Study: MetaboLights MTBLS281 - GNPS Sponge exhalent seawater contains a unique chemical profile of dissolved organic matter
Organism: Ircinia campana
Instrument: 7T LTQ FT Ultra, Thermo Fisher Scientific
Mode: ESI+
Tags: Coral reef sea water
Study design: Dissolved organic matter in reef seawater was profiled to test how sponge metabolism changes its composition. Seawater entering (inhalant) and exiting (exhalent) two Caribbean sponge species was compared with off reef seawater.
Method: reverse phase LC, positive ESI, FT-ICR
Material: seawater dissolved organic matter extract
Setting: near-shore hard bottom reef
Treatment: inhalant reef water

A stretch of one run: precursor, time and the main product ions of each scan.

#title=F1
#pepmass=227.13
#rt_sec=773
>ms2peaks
209.024 (100)
180.947 (36)
199.140 (21)
210.066 (15)
168.007 (9)
129.097 (8)
185.166 (8)
167.068 (7)
195.050 (6)
171.060 (6)

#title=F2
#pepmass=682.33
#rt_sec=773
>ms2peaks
664.099 (100)
665.097 (59)
646.159 (36)
639.263 (19)
647.522 (17)
646.924 (13)
651.211 (13)
645.218 (10)
650.128 (8)
488.255 (7)

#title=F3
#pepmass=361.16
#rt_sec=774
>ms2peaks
343.140 (100)
342.121 (19)
315.087 (16)
325.228 (15)
344.084 (11)
316.056 (10)
329.015 (9)
301.190 (7)
317.124 (5)
299.146 (5)

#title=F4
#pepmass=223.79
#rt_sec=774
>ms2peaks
205.039 (100)
206.036 (48)
177.090 (22)
162.959 (20)
178.094 (13)
195.014 (12)
139.056 (9)
164.865 (9)
181.966 (8)
181.093 (8)

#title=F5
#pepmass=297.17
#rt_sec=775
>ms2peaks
279.039 (100)
251.052 (24)
261.011 (16)
280.063 (12)
269.131 (8)
252.008 (7)
237.135 (6)
233.189 (5)
265.159 (5)
222.968 (5)

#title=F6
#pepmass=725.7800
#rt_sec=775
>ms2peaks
707.206 (100)
708.115 (48)
690.249 (16)
689.183 (14)
681.185 (12)
663.190 (12)
680.116 (8)
627.773 (8)
682.057 (7)
665.251 (6)

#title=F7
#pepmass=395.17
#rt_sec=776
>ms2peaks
377.044 (100)
359.036 (14)
349.105 (11)
351.028 (11)
378.138 (10)
331.129 (6)
317.075 (6)
350.120 (5)
313.188 (5)
332.163 (4)

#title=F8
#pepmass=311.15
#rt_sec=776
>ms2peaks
293.103 (100)
268.009 (27)
265.191 (24)
275.206 (18)
283.110 (12)
249.128 (10)
279.216 (10)
294.022 (9)
269.093 (9)
267.110 (8)

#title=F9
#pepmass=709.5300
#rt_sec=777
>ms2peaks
691.209 (100)
692.094 (22)
665.264 (15)
674.090 (9)
647.471 (8)
671.143 (8)
666.851 (7)
666.305 (6)
610.752 (5)
677.470 (5)

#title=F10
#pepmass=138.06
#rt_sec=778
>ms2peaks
95.998 (100)
119.937 (69)
109.909 (48)
96.948 (26)
110.970 (8)
68.942 (8)
66.930 (6)
69.949 (5)
92.912 (3)
117.952 (3)

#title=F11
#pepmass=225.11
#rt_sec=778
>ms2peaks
207.070 (100)
165.006 (29)
147.083 (22)
179.006 (21)
166.903 (15)
183.048 (11)
136.998 (9)
206.102 (8)
189.158 (8)
181.122 (7)

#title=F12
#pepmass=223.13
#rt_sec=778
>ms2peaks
205.050 (100)
177.041 (14)
163.079 (12)
180.982 (10)
195.001 (9)
167.045 (6)
144.966 (5)
149.071 (5)
178.879 (4)
150.950 (4)

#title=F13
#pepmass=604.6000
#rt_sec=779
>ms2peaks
586.022 (100)
587.205 (52)
569.069 (32)
586.546 (25)
568.019 (17)
560.153 (16)
542.263 (8)
561.182 (8)
558.168 (7)
551.023 (6)

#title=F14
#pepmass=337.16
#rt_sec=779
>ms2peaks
319.071 (100)
291.080 (17)
301.078 (17)
320.140 (8)
318.210 (8)
292.094 (7)
277.155 (7)
255.054 (6)
273.057 (6)
293.240 (4)

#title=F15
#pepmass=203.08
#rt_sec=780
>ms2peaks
184.991 (100)
159.028 (22)
175.019 (9)
157.032 (6)
160.960 (3)

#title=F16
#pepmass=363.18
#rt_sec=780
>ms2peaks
345.081 (100)
327.010 (16)
344.096 (12)
317.208 (11)
346.058 (10)
303.175 (7)
335.036 (5)
318.230 (4)
301.164 (4)
299.038 (4)

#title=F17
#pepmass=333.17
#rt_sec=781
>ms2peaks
315.063 (100)
287.136 (16)
297.067 (15)
289.120 (10)
316.152 (8)
269.075 (7)
273.105 (6)
288.055 (6)
270.978 (5)
166.095 (4)

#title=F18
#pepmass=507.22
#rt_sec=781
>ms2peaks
489.026 (100)
490.009 (19)
471.086 (17)
488.113 (12)
461.245 (10)
463.032 (9)
462.232 (8)
443.189 (7)
447.141 (7)
453.189 (6)

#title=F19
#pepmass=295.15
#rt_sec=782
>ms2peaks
277.089 (100)
259.053 (11)
276.246 (11)
249.104 (11)
278.086 (6)
231.000 (6)
235.064 (6)
267.175 (3)
252.981 (3)
232.908 (3)

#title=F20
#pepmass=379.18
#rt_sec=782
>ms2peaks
361.068 (100)
343.062 (14)
362.076 (12)
333.006 (10)
334.151 (6)
335.335 (6)
319.186 (5)
315.125 (5)
325.098 (4)
305.067 (4)

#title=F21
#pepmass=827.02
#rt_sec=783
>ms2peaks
808.166 (100)
809.024 (91)
809.991 (19)
791.242 (19)
783.188 (19)
699.063 (15)
321.350 (15)
790.174 (15)
752.603 (12)
782.436 (11)

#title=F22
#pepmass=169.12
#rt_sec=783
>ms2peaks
151.012 (100)
108.907 (16)
141.154 (5)
122.956 (4)
127.152 (4)
152.085 (3)
111.002 (3)
139.063 (2)

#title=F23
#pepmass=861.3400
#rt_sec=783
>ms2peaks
843.224 (100)
807.208 (26)
842.523 (25)
799.536 (14)
825.341 (13)
781.242 (12)
816.219 (11)
817.538 (10)
448.056 (9)
702.870 (9)

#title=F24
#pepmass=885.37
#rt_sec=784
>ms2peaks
867.172 (100)
866.512 (27)
841.163 (19)
848.692 (16)
490.514 (14)
849.306 (13)
832.296 (9)
821.014 (7)
510.924 (7)
803.461 (6)

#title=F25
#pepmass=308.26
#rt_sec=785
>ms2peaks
290.094 (100)
291.079 (32)
263.063 (17)
262.171 (12)
272.061 (9)
248.243 (8)
264.036 (7)
161.058 (6)
133.042 (5)
250.023 (4)

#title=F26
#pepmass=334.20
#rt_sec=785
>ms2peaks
316.093 (100)
233.005 (75)
317.018 (18)
288.021 (16)
288.994 (11)
301.987 (9)
298.095 (8)
110.928 (7)
206.130 (7)
270.027 (5)

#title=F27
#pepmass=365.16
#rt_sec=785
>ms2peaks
347.046 (100)
329.074 (19)
318.995 (14)
346.077 (11)
320.110 (10)
305.155 (7)
321.043 (7)
347.922 (7)
301.027 (5)
303.144 (5)

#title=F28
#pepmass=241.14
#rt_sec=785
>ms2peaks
223.016 (100)
195.112 (12)
205.094 (12)
213.169 (10)
199.070 (8)
223.968 (7)
180.913 (7)
177.079 (4)
195.885 (4)
197.220 (3)

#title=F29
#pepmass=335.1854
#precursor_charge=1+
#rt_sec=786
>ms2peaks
317.097 (100)
289.142 (17)
299.072 (13)
271.109 (6)
275.077 (6)
307.162 (5)
303.059 (5)
318.199 (5)
291.124 (5)
261.089 (4)

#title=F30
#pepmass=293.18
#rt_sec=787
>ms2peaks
275.049 (100)
257.045 (20)
247.094 (13)
276.005 (10)
233.067 (8)
265.190 (7)
235.039 (7)
229.105 (7)
249.084 (6)
219.029 (3)

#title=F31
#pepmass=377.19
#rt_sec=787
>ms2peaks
359.087 (100)
331.155 (20)
341.064 (19)
358.102 (17)
360.117 (14)
332.154 (7)
299.138 (4)
349.304 (4)
316.232 (4)
313.030 (4)

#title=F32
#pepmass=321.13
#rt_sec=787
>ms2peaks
303.022 (100)
275.085 (17)
285.012 (16)
261.113 (6)
289.184 (5)
293.181 (4)
302.223 (4)
257.107 (4)
279.214 (3)
215.095 (3)

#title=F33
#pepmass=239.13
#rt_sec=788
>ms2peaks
221.042 (100)
157.083 (35)
203.031 (14)
211.116 (12)
192.971 (11)
197.034 (10)
179.148 (10)
151.034 (7)
221.982 (6)
164.986 (6)

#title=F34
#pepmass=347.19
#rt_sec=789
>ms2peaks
328.996 (100)
311.132 (19)
301.174 (13)
302.001 (9)
303.140 (8)
330.131 (7)
287.157 (6)
283.107 (6)
285.137 (6)
319.065 (6)

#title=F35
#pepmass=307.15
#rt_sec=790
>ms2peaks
289.024 (100)
271.159 (16)
261.129 (16)
247.152 (12)
288.157 (7)
290.237 (7)
279.182 (7)
263.324 (5)
233.069 (5)
262.071 (4)

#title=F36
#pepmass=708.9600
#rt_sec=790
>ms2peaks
691.181 (100)
690.145 (84)
673.036 (21)
665.293 (18)
699.328 (14)
672.156 (14)
663.038 (11)
687.197 (10)
629.222 (9)
664.219 (7)

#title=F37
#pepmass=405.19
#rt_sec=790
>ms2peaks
387.078 (100)
369.080 (21)
359.150 (16)
361.101 (9)
386.328 (7)
341.027 (7)
388.222 (7)
360.174 (7)
345.212 (6)
373.142 (4)

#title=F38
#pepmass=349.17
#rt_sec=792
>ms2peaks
331.114 (100)
303.111 (15)
313.088 (12)
285.072 (8)
321.179 (7)
331.992 (7)
304.055 (7)
305.156 (5)
289.138 (3)
291.034 (3)

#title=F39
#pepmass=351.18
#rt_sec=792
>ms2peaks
332.982 (100)
305.087 (15)
315.129 (12)
334.192 (6)
291.218 (6)
307.180 (6)
332.031 (6)
287.008 (6)
277.264 (5)
306.184 (5)

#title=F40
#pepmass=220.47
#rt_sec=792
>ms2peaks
201.983 (100)
202.973 (94)
175.056 (23)
192.976 (20)
192.047 (20)
177.949 (17)
203.993 (12)
160.191 (11)
156.020 (11)
179.023 (11)

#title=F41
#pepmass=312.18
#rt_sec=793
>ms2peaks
294.103 (100)
295.066 (81)
267.064 (52)
312.184 (33)
252.152 (25)
284.218 (19)
266.022 (19)
276.883 (15)
276.197 (15)
249.016 (13)

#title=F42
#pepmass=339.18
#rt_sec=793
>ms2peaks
321.092 (100)
303.050 (19)
322.018 (14)
293.057 (8)
311.057 (6)
285.217 (6)
276.935 (5)
275.034 (5)
307.048 (4)
294.144 (4)

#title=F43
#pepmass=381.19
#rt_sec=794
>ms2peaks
362.981 (100)
334.975 (14)
345.014 (13)
364.097 (8)
317.169 (6)
337.075 (6)
336.086 (5)
353.139 (3)
319.283 (3)
293.063 (3)

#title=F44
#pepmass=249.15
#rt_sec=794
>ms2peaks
231.060 (100)
203.006 (25)
185.083 (21)
189.050 (19)
213.057 (13)
163.125 (13)
145.011 (11)
221.081 (9)
143.065 (6)
171.065 (5)

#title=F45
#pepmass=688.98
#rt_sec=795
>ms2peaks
671.234 (100)
670.222 (81)
653.088 (25)
652.254 (24)
643.972 (20)
607.564 (16)
644.577 (16)
526.300 (16)
627.584 (14)
561.304 (11)

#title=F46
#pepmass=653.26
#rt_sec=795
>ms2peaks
635.189 (100)
617.255 (30)
532.093 (17)
636.057 (11)
609.209 (9)
458.203 (9)
589.183 (9)
643.935 (8)
590.991 (7)
634.394 (7)

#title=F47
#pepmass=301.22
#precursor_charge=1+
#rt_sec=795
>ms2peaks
240.220 (100)
241.171 (49)
283.023 (19)
174.052 (7)
259.082 (6)
137.956 (4)
255.256 (4)
214.171 (4)
273.063 (4)
179.082 (3)

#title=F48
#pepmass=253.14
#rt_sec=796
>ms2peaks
235.056 (100)
107.012 (22)
207.073 (13)
124.996 (10)
217.139 (9)
225.104 (8)
193.151 (7)
194.997 (5)
236.093 (4)
221.044 (4)

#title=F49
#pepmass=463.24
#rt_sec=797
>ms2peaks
445.116 (100)
444.248 (19)
427.101 (18)
446.127 (15)
417.201 (12)
418.277 (11)
399.203 (9)
431.105 (5)
381.197 (5)
400.373 (4)

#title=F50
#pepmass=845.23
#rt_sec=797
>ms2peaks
827.236 (100)
826.354 (34)
809.169 (32)
800.321 (15)
712.840 (13)
799.469 (9)
783.274 (8)
704.573 (7)
628.742 (7)
828.120 (6)

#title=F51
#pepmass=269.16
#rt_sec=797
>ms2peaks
251.022 (100)
241.116 (21)
209.134 (19)
233.018 (18)
169.151 (14)
252.190 (12)
223.167 (11)
224.112 (10)
225.142 (9)
254.151 (6)

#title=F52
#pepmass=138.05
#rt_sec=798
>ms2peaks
95.941 (100)
110.103 (46)
119.881 (37)
120.866 (4)
122.919 (4)
111.038 (4)
85.047 (3)
82.112 (3)

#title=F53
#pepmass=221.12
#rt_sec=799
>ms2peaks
202.985 (100)
175.140 (23)
193.083 (16)
160.999 (10)
179.085 (9)
177.099 (8)
146.928 (7)
150.959 (5)
163.155 (5)
135.013 (5)

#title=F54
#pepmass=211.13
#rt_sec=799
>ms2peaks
193.019 (100)
169.053 (19)
183.033 (15)
165.047 (12)
150.992 (11)
181.079 (6)
155.025 (6)
194.108 (6)
174.992 (5)
136.952 (5)

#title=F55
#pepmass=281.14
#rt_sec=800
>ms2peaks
263.052 (100)
235.109 (15)
245.028 (12)
221.011 (8)
264.102 (6)
239.116 (5)
253.101 (5)
217.194 (4)
237.044 (3)
219.141 (3)

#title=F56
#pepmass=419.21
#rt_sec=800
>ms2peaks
401.111 (100)
383.007 (22)
373.108 (13)
355.114 (9)
375.154 (6)
402.114 (6)
400.302 (5)
374.112 (4)
390.979 (4)
387.138 (4)

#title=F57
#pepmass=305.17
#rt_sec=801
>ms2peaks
286.986 (100)
259.174 (13)
269.005 (12)
245.206 (10)
288.075 (7)
263.135 (6)
241.220 (6)
261.082 (5)
260.075 (5)
272.982 (4)

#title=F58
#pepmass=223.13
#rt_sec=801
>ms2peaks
205.063 (100)
177.076 (25)
163.044 (20)
195.140 (13)
165.018 (12)
181.039 (11)
159.081 (9)
187.061 (8)
151.039 (8)
179.115 (5)

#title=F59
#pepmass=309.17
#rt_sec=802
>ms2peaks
291.079 (100)
240.239 (17)
273.049 (12)
263.137 (8)
249.031 (7)
238.151 (7)
292.033 (6)
290.206 (6)
264.236 (5)
265.164 (5)

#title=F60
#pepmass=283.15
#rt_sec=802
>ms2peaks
265.068 (100)
237.044 (15)
247.059 (14)
239.064 (10)
223.052 (8)
266.050 (8)
255.142 (7)
251.041 (7)
225.269 (6)
209.125 (3)

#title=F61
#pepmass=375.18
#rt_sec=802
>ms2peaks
357.092 (100)
329.032 (17)
356.163 (15)
339.113 (14)
358.012 (11)
331.261 (9)
314.990 (9)
347.209 (8)
330.108 (6)
346.280 (6)

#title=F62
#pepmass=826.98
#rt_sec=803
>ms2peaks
808.071 (100)
809.029 (53)
817.348 (26)
790.830 (20)
783.547 (18)
776.576 (17)
571.613 (16)
780.150 (14)
765.417 (10)
782.270 (10)

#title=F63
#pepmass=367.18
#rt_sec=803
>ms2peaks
349.041 (100)
321.016 (20)
331.076 (16)
350.038 (13)
322.314 (13)
323.216 (10)
348.225 (8)
303.167 (5)
307.305 (5)
305.330 (4)

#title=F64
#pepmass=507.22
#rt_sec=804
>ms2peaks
489.065 (100)
471.063 (27)
488.344 (16)
490.141 (15)
461.111 (11)
463.071 (11)
452.966 (8)
442.987 (7)
497.567 (6)
474.836 (5)

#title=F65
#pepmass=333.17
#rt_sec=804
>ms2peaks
315.064 (100)
287.008 (16)
296.999 (11)
316.141 (7)
288.948 (6)
305.074 (5)
245.083 (4)
301.061 (4)
288.109 (4)
273.212 (4)

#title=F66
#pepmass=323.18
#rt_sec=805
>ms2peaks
305.084 (100)
287.052 (19)
277.056 (14)
258.934 (8)
295.164 (7)
235.091 (7)
263.088 (6)
279.178 (5)
277.996 (5)
261.051 (4)

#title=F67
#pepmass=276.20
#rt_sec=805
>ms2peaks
233.071 (100)
258.108 (97)
204.071 (97)
259.166 (24)
234.148 (21)
230.087 (19)
248.108 (12)
232.078 (12)
218.122 (12)
230.976 (11)

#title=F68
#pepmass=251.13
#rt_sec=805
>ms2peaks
233.022 (100)
205.166 (19)
215.076 (9)
191.046 (8)
223.233 (8)
209.149 (6)
187.084 (6)
234.099 (5)
177.090 (5)
179.098 (4)

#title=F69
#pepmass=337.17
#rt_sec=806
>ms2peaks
318.984 (100)
291.164 (20)
301.061 (16)
320.033 (9)
292.023 (7)
273.081 (7)
293.085 (7)
277.076 (6)
309.144 (4)
176.982 (4)

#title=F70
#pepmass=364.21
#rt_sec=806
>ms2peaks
346.091 (100)
232.976 (92)
347.028 (26)
328.059 (18)
318.027 (13)
319.163 (11)
161.035 (11)
111.064 (10)
329.108 (9)
202.017 (8)

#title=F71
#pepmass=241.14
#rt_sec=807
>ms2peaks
223.019 (100)
195.000 (14)
213.017 (8)
205.128 (7)
199.184 (4)
209.029 (3)
196.929 (3)
181.112 (3)
179.065 (3)
123.040 (2)

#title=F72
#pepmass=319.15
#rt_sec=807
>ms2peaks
301.068 (100)
273.059 (16)
283.073 (14)
259.116 (8)
255.146 (7)
263.110 (7)
291.055 (6)
277.063 (5)
257.149 (3)
286.971 (3)

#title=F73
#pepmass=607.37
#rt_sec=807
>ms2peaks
589.185 (100)
590.218 (26)
571.062 (21)
561.199 (8)
597.688 (7)
545.297 (6)
563.338 (6)
598.283 (6)
535.128 (5)
517.328 (5)

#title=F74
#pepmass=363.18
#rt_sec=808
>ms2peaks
345.057 (100)
327.001 (19)
344.137 (12)
317.178 (9)
346.075 (8)
317.983 (7)
299.062 (6)
283.287 (6)
309.055 (5)
303.082 (4)

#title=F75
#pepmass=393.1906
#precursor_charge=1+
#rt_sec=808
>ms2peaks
375.004 (100)
357.087 (14)
347.079 (13)
348.089 (11)
376.157 (9)
329.194 (8)
339.074 (6)
349.163 (4)
331.240 (4)
317.207 (3)

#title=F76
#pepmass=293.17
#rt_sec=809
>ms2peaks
275.031 (100)
247.211 (17)
257.052 (16)
261.155 (12)
276.098 (9)
265.061 (9)
233.087 (9)
100.918 (8)
250.942 (7)
229.036 (6)

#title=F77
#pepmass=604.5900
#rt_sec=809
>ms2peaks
586.108 (100)
587.174 (55)
568.081 (18)
568.972 (14)
559.961 (12)
572.860 (8)
543.121 (7)
561.064 (7)
576.235 (6)
539.979 (6)

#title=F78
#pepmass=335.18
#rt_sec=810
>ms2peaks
317.097 (100)
289.061 (17)
299.112 (15)
318.103 (8)
291.128 (7)
275.017 (7)
271.109 (5)
303.059 (5)
290.148 (5)
307.083 (5)

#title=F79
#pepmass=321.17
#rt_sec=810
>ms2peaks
303.037 (100)
285.101 (16)
275.075 (14)
261.165 (5)
257.272 (5)
304.195 (4)
267.070 (3)
288.981 (3)
277.139 (3)
229.157 (3)

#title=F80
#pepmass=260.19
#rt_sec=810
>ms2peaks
200.078 (100)
186.088 (72)
242.029 (45)
243.083 (14)
214.111 (11)
232.151 (10)
219.069 (8)
218.079 (7)
215.956 (5)
233.158 (4)

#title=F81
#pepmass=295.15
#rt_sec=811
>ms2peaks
277.041 (100)
259.186 (19)
249.134 (19)
267.116 (9)
251.158 (5)
252.990 (5)
235.055 (5)
249.999 (5)
278.100 (4)
276.203 (4)

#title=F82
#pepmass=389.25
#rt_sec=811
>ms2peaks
371.108 (100)
343.077 (22)
353.137 (17)
345.164 (9)
372.015 (9)
325.255 (8)
329.043 (7)
361.175 (6)
331.245 (5)
297.326 (5)

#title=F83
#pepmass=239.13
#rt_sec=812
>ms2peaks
220.999 (100)
192.979 (16)
202.947 (13)
211.132 (12)
197.037 (9)
178.983 (5)
222.197 (4)
183.141 (4)
169.053 (3)
175.024 (3)

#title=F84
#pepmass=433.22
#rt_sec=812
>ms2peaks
415.098 (100)
397.186 (19)
387.111 (16)
416.099 (12)
369.203 (10)
414.203 (8)
373.091 (8)
304.907 (7)
389.008 (5)
351.398 (5)

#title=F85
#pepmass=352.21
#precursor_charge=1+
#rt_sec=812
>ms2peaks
334.121 (100)
335.036 (59)
307.087 (28)
306.033 (11)
316.069 (9)
308.282 (7)
288.827 (6)
292.115 (6)
317.246 (5)
323.779 (5)

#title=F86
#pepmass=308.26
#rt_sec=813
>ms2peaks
290.070 (100)
184.034 (49)
263.059 (41)
291.033 (34)
115.948 (30)
262.144 (16)
248.082 (14)
272.070 (13)
222.215 (10)
98.050 (10)

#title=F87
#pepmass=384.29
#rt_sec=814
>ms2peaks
367.066 (100)
366.127 (98)
321.027 (26)
348.094 (20)
338.245 (18)
349.089 (17)
339.311 (14)
341.218 (7)
356.094 (7)
322.199 (7)

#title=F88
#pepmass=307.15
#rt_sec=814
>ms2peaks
289.043 (100)
271.076 (18)
261.164 (11)
263.088 (8)
243.078 (7)
247.075 (6)
290.170 (6)
288.183 (6)
307.149 (6)
245.203 (6)

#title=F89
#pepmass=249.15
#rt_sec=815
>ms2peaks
231.013 (100)
203.004 (27)
189.102 (10)
213.047 (8)
175.058 (7)
190.944 (6)
185.068 (6)
207.037 (6)
221.143 (5)
205.087 (5)

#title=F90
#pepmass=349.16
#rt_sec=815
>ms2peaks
331.097 (100)
313.079 (18)
303.089 (14)
330.330 (9)
285.114 (8)
317.146 (6)
321.248 (5)
305.060 (5)
332.103 (5)
307.215 (4)

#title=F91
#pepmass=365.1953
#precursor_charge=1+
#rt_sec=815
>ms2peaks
347.112 (100)
329.105 (27)
319.130 (14)
348.098 (9)
320.188 (8)
301.117 (8)
337.119 (6)
346.158 (6)
321.079 (5)
305.234 (4)

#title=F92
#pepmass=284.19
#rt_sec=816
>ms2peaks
239.095 (100)
265.980 (44)
267.017 (26)
238.169 (8)
256.060 (4)
240.085 (4)
223.965 (3)
242.133 (3)
210.107 (2)
241.219 (2)

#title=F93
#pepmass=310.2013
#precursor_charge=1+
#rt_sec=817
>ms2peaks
250.080 (100)
292.130 (29)
293.060 (11)
265.081 (7)
264.143 (5)
282.021 (4)
190.054 (3)
161.067 (3)
160.147 (3)
268.088 (2)

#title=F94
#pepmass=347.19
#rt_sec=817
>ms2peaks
329.067 (100)
301.057 (18)
311.014 (13)
287.133 (7)
283.168 (7)
329.911 (6)
303.240 (5)
269.055 (4)
319.221 (4)
285.026 (3)

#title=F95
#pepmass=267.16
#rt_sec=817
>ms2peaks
248.995 (100)
231.083 (13)
221.108 (11)
207.099 (8)
239.072 (8)
235.125 (8)
250.088 (7)
223.173 (7)
225.176 (6)
205.198 (5)

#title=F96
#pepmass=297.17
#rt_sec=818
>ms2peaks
279.016 (100)
238.157 (21)
261.029 (10)
280.083 (9)
269.039 (8)
251.202 (6)
209.218 (6)
241.093 (5)
278.307 (5)
237.073 (5)

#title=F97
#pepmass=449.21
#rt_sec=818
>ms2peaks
431.141 (100)
413.031 (21)
403.069 (13)
404.062 (11)
430.279 (11)
385.205 (8)
432.044 (6)
361.174 (6)
387.185 (5)
412.248 (5)

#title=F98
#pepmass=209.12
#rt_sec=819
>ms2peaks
190.959 (100)
153.011 (23)
167.081 (22)
180.980 (22)
149.053 (15)
163.063 (12)
168.058 (9)
150.955 (7)
121.021 (5)
165.005 (4)

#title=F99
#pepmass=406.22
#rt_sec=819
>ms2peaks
388.139 (100)
389.074 (33)
370.173 (20)
360.249 (18)
361.099 (15)
362.078 (10)
343.114 (8)
378.116 (8)
236.093 (6)
374.227 (6)

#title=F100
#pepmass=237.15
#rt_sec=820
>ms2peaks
219.067 (100)
159.071 (79)
177.020 (37)
180.996 (27)
191.004 (16)
162.977 (13)
201.022 (10)
173.032 (10)
195.021 (9)
149.101 (6)

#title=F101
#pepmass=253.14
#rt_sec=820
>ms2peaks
235.011 (100)
216.995 (13)
207.248 (11)
193.099 (10)
236.040 (9)
225.116 (8)
195.058 (5)
209.013 (4)
211.098 (4)
220.955 (4)

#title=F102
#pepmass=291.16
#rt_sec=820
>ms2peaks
273.071 (100)
245.178 (14)
255.196 (12)
231.156 (9)
274.053 (9)
263.063 (7)
246.038 (4)
227.060 (4)
233.219 (3)
207.048 (3)

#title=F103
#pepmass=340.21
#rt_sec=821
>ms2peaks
322.030 (100)
323.034 (67)
295.030 (30)
294.150 (13)
276.059 (10)
312.245 (8)
304.033 (7)
277.225 (7)
296.187 (7)
305.105 (6)

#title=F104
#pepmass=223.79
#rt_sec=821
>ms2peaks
205.066 (100)
206.047 (49)
177.091 (28)
163.046 (21)
195.053 (19)
164.973 (14)
181.014 (13)
178.007 (10)
195.968 (10)
164.098 (8)

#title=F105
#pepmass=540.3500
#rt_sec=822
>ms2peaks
522.190 (100)
523.176 (55)
479.912 (22)
505.047 (21)
504.077 (16)
284.062 (16)
268.254 (12)
494.981 (11)
497.108 (8)
496.170 (8)

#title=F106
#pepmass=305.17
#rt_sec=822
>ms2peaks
287.138 (100)
269.073 (15)
259.040 (15)
245.057 (7)
247.033 (6)
260.997 (6)
263.255 (5)
288.157 (5)
243.136 (4)
260.117 (4)

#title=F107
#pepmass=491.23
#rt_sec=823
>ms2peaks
473.083 (100)
455.030 (14)
474.188 (10)
447.205 (8)
444.995 (6)
429.081 (5)
445.519 (5)
482.373 (5)
437.091 (4)
459.107 (4)

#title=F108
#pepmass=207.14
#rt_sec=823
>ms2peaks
189.050 (100)
123.009 (29)
171.043 (20)
150.888 (18)
165.015 (16)
161.039 (11)
179.040 (8)
147.064 (6)
82.911 (5)
149.011 (5)

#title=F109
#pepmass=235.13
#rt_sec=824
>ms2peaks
217.067 (100)
189.117 (32)
179.129 (26)
193.046 (20)
175.163 (16)
199.042 (14)
191.065 (10)
207.114 (10)
177.114 (9)
218.062 (8)

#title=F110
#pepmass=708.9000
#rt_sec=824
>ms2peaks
690.140 (100)
691.392 (80)
690.880 (62)
673.007 (36)
665.123 (25)
647.211 (25)
672.080 (19)
580.795 (17)
664.019 (15)
662.362 (13)

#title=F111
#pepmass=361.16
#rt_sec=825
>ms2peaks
343.078 (100)
325.126 (17)
315.131 (16)
297.218 (9)
344.101 (9)
342.245 (7)
329.183 (5)
333.113 (4)
272.909 (4)
317.112 (3)

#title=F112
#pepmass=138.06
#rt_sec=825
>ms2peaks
96.072 (100)
97.032 (92)
110.020 (78)
119.932 (59)
120.975 (19)
95.074 (12)
83.923 (10)
108.872 (6)
80.875 (6)
55.950 (4)

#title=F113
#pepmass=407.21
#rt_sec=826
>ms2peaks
389.064 (100)
371.094 (22)
361.057 (18)
343.050 (10)
390.026 (9)
362.230 (7)
363.243 (6)
335.251 (4)
347.241 (4)
344.993 (4)

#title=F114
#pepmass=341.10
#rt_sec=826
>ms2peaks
260.931 (100)
323.060 (67)
243.050 (33)
295.065 (25)
281.074 (15)
297.051 (13)
277.041 (13)
305.208 (9)
253.084 (9)
239.050 (7)

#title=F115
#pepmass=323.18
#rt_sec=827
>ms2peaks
305.082 (100)
235.108 (29)
287.089 (14)
277.117 (13)
263.093 (7)
277.977 (6)
259.112 (6)
295.152 (5)
306.091 (5)
265.158 (4)

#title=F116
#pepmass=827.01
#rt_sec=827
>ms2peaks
809.276 (100)
807.878 (60)
808.437 (37)
790.296 (35)
782.380 (29)
791.182 (22)
767.193 (16)
617.395 (13)
783.067 (13)
601.103 (12)

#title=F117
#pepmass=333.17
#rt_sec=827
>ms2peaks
315.069 (100)
287.105 (15)
297.068 (10)
305.176 (7)
269.124 (7)
289.142 (5)
273.171 (4)
287.997 (4)
314.164 (3)
261.171 (3)

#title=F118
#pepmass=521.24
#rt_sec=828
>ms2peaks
503.164 (100)
485.099 (22)
475.027 (22)
504.296 (15)
477.122 (11)
457.269 (9)
467.206 (7)
512.493 (7)
417.170 (5)
502.264 (5)
